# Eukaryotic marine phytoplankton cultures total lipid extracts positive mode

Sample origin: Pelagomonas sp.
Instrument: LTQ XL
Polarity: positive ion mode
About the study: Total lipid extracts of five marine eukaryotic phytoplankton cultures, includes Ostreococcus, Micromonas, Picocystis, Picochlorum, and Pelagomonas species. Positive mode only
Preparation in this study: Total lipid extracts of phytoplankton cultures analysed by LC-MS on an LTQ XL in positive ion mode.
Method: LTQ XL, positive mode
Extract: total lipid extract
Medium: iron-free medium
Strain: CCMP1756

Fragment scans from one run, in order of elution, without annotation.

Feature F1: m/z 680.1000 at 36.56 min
medium (10–50 %): [661.394, 662.739]
tall (> 50 %): [663.384]

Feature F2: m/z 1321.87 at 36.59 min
medium (10–50 %): [1190.045, 1251.737, 1258.686, 1269.035, 1274.438, 1277.931, 1288.173, 1288.917, 1290.435, 1291.459, 1292.545, 1300.383, 1303.049, 1321.886]
tall (> 50 %): [1281.618, 1285.590, 1296.018, 1297.247]

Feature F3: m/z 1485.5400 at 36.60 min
medium (10–50 %): [789.374, 1264.804, 1347.116, 1382.766, 1424.864, 1447.713, 1448.706, 1452.000, 1466.517, 1467.529]
tall (> 50 %): [1267.705, 1401.359, 1409.750, 1418.584, 1438.508, 1445.988, 1450.812, 1465.820]

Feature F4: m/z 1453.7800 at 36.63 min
medium (10–50 %): [741.719, 1125.301, 1142.209, 1195.236, 1278.391, 1289.247, 1361.159, 1390.018, 1413.331, 1415.213, 1417.040, 1418.367, 1426.125, 1428.704, 1431.416]
tall (> 50 %): [1422.694, 1423.445, 1425.002]

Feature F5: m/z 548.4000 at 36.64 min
short (≤ 10 %): [237.235, 306.161, 323.079, 419.221, 428.918]
medium (10–50 %): [236.188, 305.214, 435.031, 529.360, 530.434, 531.337]
tall (> 50 %): [475.107]

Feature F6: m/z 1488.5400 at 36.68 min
medium (10–50 %): [693.769, 1218.570, 1276.617, 1351.815, 1413.715, 1442.324, 1449.088, 1453.823, 1456.291, 1460.247, 1468.507, 1469.308, 1471.803]
tall (> 50 %): [1321.557, 1379.114, 1417.353, 1437.821, 1463.537]

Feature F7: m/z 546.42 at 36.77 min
short (≤ 10 %): [237.180]
medium (10–50 %): [426.714, 529.372]
tall (> 50 %): [236.110, 528.371]

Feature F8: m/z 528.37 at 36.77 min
short (≤ 10 %): [215.244, 258.090, 349.995, 388.283, 464.212, 469.295, 499.154]
medium (10–50 %): [162.062, 171.141, 328.223, 426.352, 449.465, 454.338, 481.140, 483.427, 510.491]
tall (> 50 %): [200.011, 425.333]

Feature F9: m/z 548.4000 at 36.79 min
short (≤ 10 %): [306.109, 323.027, 412.926, 427.054, 428.971, 489.025]
medium (10–50 %): [236.126, 237.248, 305.134, 435.021, 474.526, 531.463]
tall (> 50 %): [475.221, 529.404, 530.478]

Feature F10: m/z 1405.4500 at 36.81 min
medium (10–50 %): [1328.842, 1331.192, 1362.021, 1365.001, 1386.571, 1388.790]
tall (> 50 %): [1332.754, 1344.555, 1347.084, 1351.472, 1358.619, 1359.608, 1360.626, 1363.550, 1372.653, 1376.777, 1380.521, 1383.227]

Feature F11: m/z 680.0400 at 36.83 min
short (≤ 10 %): [618.487, 620.331, 622.629, 623.369, 643.497]
medium (10–50 %): [660.910, 661.574, 662.747]
tall (> 50 %): [663.381]

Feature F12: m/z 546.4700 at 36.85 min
short (≤ 10 %): [237.209]
medium (10–50 %): [426.818, 529.454]
tall (> 50 %): [236.117, 528.469]

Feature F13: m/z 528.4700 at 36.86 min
short (≤ 10 %): [172.997, 179.049, 195.080, 208.916, 297.032, 360.258, 374.114, 467.346, 482.982]
medium (10–50 %): [211.267, 426.325, 440.184, 469.508, 491.265, 509.155, 510.364]
tall (> 50 %): [200.166, 425.390]

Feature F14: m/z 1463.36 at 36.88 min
short (≤ 10 %): [767.123]
medium (10–50 %): [1297.294, 1354.007, 1360.839, 1362.552, 1400.200, 1405.123, 1411.220, 1427.144, 1427.962, 1433.672, 1437.313, 1442.529, 1443.201, 1455.902]
tall (> 50 %): [1434.516, 1435.451, 1438.428]

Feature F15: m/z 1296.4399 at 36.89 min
medium (10–50 %): [1060.113, 1124.885, 1226.269, 1232.719, 1233.593, 1248.515, 1250.692, 1256.878, 1258.554, 1265.653, 1267.100, 1274.063, 1276.415, 1277.349, 1278.644]
tall (> 50 %): [1270.309, 1271.837, 1275.130]

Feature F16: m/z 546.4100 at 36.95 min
short (≤ 10 %): [162.080, 200.195, 218.123, 237.216, 290.198, 410.942, 527.330]
medium (10–50 %): [426.805, 529.368]
tall (> 50 %): [236.189, 528.390]

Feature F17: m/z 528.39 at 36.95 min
short (≤ 10 %): [227.215, 235.286, 262.795, 272.317, 315.350, 334.923, 441.479, 493.444, 507.242, 511.364]
medium (10–50 %): [162.019, 215.079, 291.220, 426.379, 485.154, 510.308]
tall (> 50 %): [200.093, 425.184]

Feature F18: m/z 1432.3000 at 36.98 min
short (≤ 10 %): [862.950, 1172.528, 1220.571, 1228.788, 1416.485]
medium (10–50 %): [1075.652, 1312.805, 1334.646, 1338.201, 1363.512, 1385.667, 1386.381, 1388.268, 1401.437, 1403.330, 1406.165]
tall (> 50 %): [1393.137, 1397.734]

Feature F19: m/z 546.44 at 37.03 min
short (≤ 10 %): [237.125, 370.378, 410.764, 426.699]
medium (10–50 %): [529.368]
tall (> 50 %): [236.122, 528.406]

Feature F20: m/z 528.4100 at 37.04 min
short (≤ 10 %): [155.053, 224.245, 291.283, 416.253, 426.132, 429.659, 485.152]
medium (10–50 %): [200.128, 201.075, 257.147, 288.761, 335.326, 361.162, 469.303, 470.280, 509.386, 510.476]
tall (> 50 %): [425.382]

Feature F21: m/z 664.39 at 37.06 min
medium (10–50 %): [551.296, 552.431]
tall (> 50 %): [607.365, 608.343]

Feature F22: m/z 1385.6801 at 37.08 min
short (≤ 10 %): [469.461, 1105.185, 1331.155, 1348.154, 1365.516, 1366.911]
medium (10–50 %): [1324.719, 1325.763, 1331.955, 1338.738, 1345.236, 1352.108, 1355.912, 1358.228, 1359.699, 1362.189]
tall (> 50 %): [1353.218, 1363.938]

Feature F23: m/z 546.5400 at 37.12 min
short (≤ 10 %): [237.230, 370.305, 527.848]
medium (10–50 %): [426.812, 529.434]
tall (> 50 %): [236.127, 528.475]

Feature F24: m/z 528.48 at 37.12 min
short (≤ 10 %): [169.184, 227.163, 359.436, 433.321, 435.180, 471.559, 509.165, 510.325, 518.592]
medium (10–50 %): [201.214, 426.342, 432.324, 453.693, 469.342, 498.924, 511.293]
tall (> 50 %): [200.055, 425.369]

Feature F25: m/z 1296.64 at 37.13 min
medium (10–50 %): [685.428, 1021.887, 1148.672, 1233.454, 1239.192, 1248.182, 1254.567, 1272.486, 1277.334, 1278.817, 1279.765]
tall (> 50 %): [1232.629, 1252.536, 1260.268, 1262.903, 1269.838, 1271.552, 1275.654]

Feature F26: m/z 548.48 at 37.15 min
medium (10–50 %): [236.191, 237.225, 305.164, 529.374, 530.424, 531.251]
tall (> 50 %): [475.055]

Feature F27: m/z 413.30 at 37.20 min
short (≤ 10 %): [170.983, 188.920, 352.818, 374.948, 377.095, 381.188, 394.144]
medium (10–50 %): [302.191, 325.045, 395.108]
tall (> 50 %): [301.124]

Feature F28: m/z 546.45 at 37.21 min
short (≤ 10 %): [237.228, 370.307, 410.692, 527.431]
medium (10–50 %): [426.835, 529.447]
tall (> 50 %): [236.120, 528.439]

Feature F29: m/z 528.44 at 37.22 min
short (≤ 10 %): [181.148, 315.394, 331.148, 335.204, 403.189, 486.010, 500.317]
medium (10–50 %): [162.009, 257.078, 426.266, 469.261, 470.157, 482.064, 510.138, 511.166, 512.995]
tall (> 50 %): [200.140, 425.384]

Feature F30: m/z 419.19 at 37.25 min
short (≤ 10 %): [167.030, 358.192, 359.153, 373.381, 400.312, 401.334]
medium (10–50 %): [274.056, 282.785]
tall (> 50 %): [127.021, 148.983, 274.827, 293.112]
